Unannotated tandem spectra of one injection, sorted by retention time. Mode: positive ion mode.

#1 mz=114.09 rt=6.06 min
strong (>30%): 90.948 114.092
medium (5-30%): 79.055
weak (<5%): 91.001 91.058 96.081 108.959

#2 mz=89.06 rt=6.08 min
strong (>30%): 87.005
medium (5-30%): 77.999

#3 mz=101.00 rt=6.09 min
strong (>30%): 83.050
medium (5-30%): 89.002 98.008
weak (<5%): 83.086 90.001

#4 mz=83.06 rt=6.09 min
strong (>30%): 83.061
medium (5-30%): 80.035

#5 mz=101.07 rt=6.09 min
strong (>30%): 83.050 101.071
medium (5-30%): 89.002 90.001

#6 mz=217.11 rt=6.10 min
strong (>30%): 111.044 155.070 173.081
medium (5-30%): 83.049 89.060 101.060 129.055 129.070 130.032 199.095
weak (<5%): 111.117

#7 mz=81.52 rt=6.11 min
strong (>30%): 79.018 79.055

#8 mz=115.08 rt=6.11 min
strong (>30%): 97.065
medium (5-30%): 90.948 92.000
weak (<5%): 79.055 83.038

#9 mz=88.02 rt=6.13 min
strong (>30%): 86.007 88.022
medium (5-30%): 77.002 85.007

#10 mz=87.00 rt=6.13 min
strong (>30%): 77.999 82.113 84.916 85.008

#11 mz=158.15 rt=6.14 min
strong (>30%): 102.092
medium (5-30%): 100.051 129.172 141.910

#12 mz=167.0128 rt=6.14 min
strong (>30%): 84.960
medium (5-30%): 95.050 102.971 125.986 149.023
weak (<5%): 107.086 149.132

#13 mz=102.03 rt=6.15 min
strong (>30%): 79.018
medium (5-30%): 88.024

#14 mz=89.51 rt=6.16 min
strong (>30%): 87.005
medium (5-30%): 75.497 77.999
weak (<5%): 87.506

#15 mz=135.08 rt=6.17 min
strong (>30%): 79.055 93.070 95.050 107.050 107.086 135.081
medium (5-30%): 85.948 117.070 129.828

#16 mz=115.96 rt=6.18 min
strong (>30%): 75.027 92.949 93.037
medium (5-30%): 85.877 88.076

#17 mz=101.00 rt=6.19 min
strong (>30%): 83.050
medium (5-30%): 89.002
weak (<5%): 98.008

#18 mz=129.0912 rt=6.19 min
strong (>30%): 83.086 111.081 129.091
medium (5-30%): 83.050 84.045 87.081 93.070 101.060 118.967
weak (<5%): 86.007

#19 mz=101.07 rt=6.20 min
strong (>30%): 83.050
medium (5-30%): 89.003 101.071

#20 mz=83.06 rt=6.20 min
strong (>30%): 83.061
medium (5-30%): 80.035

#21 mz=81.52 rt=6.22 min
strong (>30%): 79.019 79.055

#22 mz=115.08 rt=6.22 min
strong (>30%): 97.065
medium (5-30%): 79.055
weak (<5%): 90.948 91.949

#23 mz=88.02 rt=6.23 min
strong (>30%): 86.007 88.022
medium (5-30%): 85.007

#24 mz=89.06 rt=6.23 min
strong (>30%): 87.005
medium (5-30%): 77.999

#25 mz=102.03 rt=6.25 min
strong (>30%): 79.018
medium (5-30%): 84.053 88.024

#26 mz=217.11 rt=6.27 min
strong (>30%): 111.044 155.070 173.081
medium (5-30%): 83.050 89.060 101.060 129.055 129.070 199.097
weak (<5%): 81.070 106.030 130.032

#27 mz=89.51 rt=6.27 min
strong (>30%): 87.005
medium (5-30%): 77.999
weak (<5%): 75.497

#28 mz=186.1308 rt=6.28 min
strong (>30%): 145.104 163.115
medium (5-30%): 75.027 79.022 93.037 95.016 101.985 130.123

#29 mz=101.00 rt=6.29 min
strong (>30%): 83.050
medium (5-30%): 89.002 98.008
weak (<5%): 84.089

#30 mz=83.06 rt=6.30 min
strong (>30%): 83.061
medium (5-30%): 80.035

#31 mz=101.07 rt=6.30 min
strong (>30%): 83.050
medium (5-30%): 89.002 101.071
weak (<5%): 90.001 98.008

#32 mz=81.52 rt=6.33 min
strong (>30%): 79.019 79.055
medium (5-30%): 76.022

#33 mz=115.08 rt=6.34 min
strong (>30%): 97.065
medium (5-30%): 90.948
weak (<5%): 91.949

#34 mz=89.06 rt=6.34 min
strong (>30%): 87.005
medium (5-30%): 77.999

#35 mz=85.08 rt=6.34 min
strong (>30%): 84.960 85.029
medium (5-30%): 85.065
weak (<5%): 85.052

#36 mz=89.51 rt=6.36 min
strong (>30%): 87.005
medium (5-30%): 77.999
weak (<5%): 75.497

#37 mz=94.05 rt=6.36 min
strong (>30%): 80.035 82.014
medium (5-30%): 77.030

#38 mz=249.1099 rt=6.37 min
strong (>30%): 161.096
medium (5-30%): 150.068 249.109
weak (<5%): 118.078 160.124

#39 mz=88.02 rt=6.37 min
strong (>30%): 86.007 88.022
medium (5-30%): 77.002 81.011 85.007

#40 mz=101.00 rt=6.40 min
strong (>30%): 83.050 89.003
medium (5-30%): 98.008
weak (<5%): 83.086 84.089 99.007

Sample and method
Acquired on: Q Exactive
Preparation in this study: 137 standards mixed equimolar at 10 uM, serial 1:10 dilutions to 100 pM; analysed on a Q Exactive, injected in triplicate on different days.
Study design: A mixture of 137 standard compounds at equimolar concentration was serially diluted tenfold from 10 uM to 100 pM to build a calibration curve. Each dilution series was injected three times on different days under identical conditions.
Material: mixture of 137 standard compounds
Run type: standard
Dose: 10 nM
Method: Q Exactive
Study: 137 Standarts QE No Background
Tags: Calibration Curve, 137 Standards
Accession: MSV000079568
